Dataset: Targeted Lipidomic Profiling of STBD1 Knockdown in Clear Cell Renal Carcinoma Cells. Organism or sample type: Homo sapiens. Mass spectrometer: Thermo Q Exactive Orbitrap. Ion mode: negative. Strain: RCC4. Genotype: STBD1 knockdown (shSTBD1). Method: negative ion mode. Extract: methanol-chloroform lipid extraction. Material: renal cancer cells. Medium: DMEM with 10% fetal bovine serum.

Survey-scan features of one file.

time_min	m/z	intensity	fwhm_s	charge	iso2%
11.50	813.5403	8.3e4	11	1	-
11.50	922.4939	7.6e4	11	1	49
11.50	1142.6699	6.9e4	6	-	-
11.50	874.5962	6.5e4	6	-	-
11.50	1130.7018	6.4e4	6	-	-
11.50	926.5051	6.2e4	11	1	-
11.50	474.2864	5.0e4	21	-	-
11.50	1700.2871	4.8e4	6	-	-
11.50	845.6806	4.7e4	10	-	-
11.50	473.3064	4.5e4	21	1	-
11.50	1288.6749	4.2e4	6	-	-
11.50	994.4928	3.6e4	11	1	-
11.50	766.5771	3.3e4	21	-	-
11.50	871.6641	3.3e4	13	-	-
11.50	890.5526	3.2e4	21	-	-
11.50	1144.6713	2.9e4	6	-	-
11.50	848.5146	2.7e4	6	-	-
11.50	1459.1298	2.3e4	6	-	-
11.50	791.5608	2.1e4	8	-	-
11.50	229.1080	2.1e4	75	-	-
11.50	987.4756	1.9e4	8	1	-
11.50	1060.4756	1.9e4	14	-	-
11.50	257.1394	1.8e4	24	-	-
11.50	227.1651	1.7e4	100	-	-
11.50	485.3486	1.6e4	29	-	-
11.50	269.1395	1.5e4	10	-	-
11.50	266.1515	1.3e4	15	-	-
11.50	239.1650	1.2e4	18	-	-
11.53	778.5773	1.3e5	10	1	-
11.53	1000.5094	1.3e5	11	1	-
11.53	1068.4969	8.5e4	10	1	-
11.53	858.5189	6.8e4	10	1	-
11.53	822.6030	6.0e4	13	1	-
11.53	990.4826	5.0e4	11	1	33
11.53	367.2645	4.7e4	49	1	-
11.53	728.4937	4.2e4	8	-	-
11.53	866.6746	4.0e4	5	1	-
11.53	1062.4805	3.7e4	13	1	-
11.53	1136.4842	3.6e4	13	-	-
11.53	1058.4668	3.0e4	10	-	-
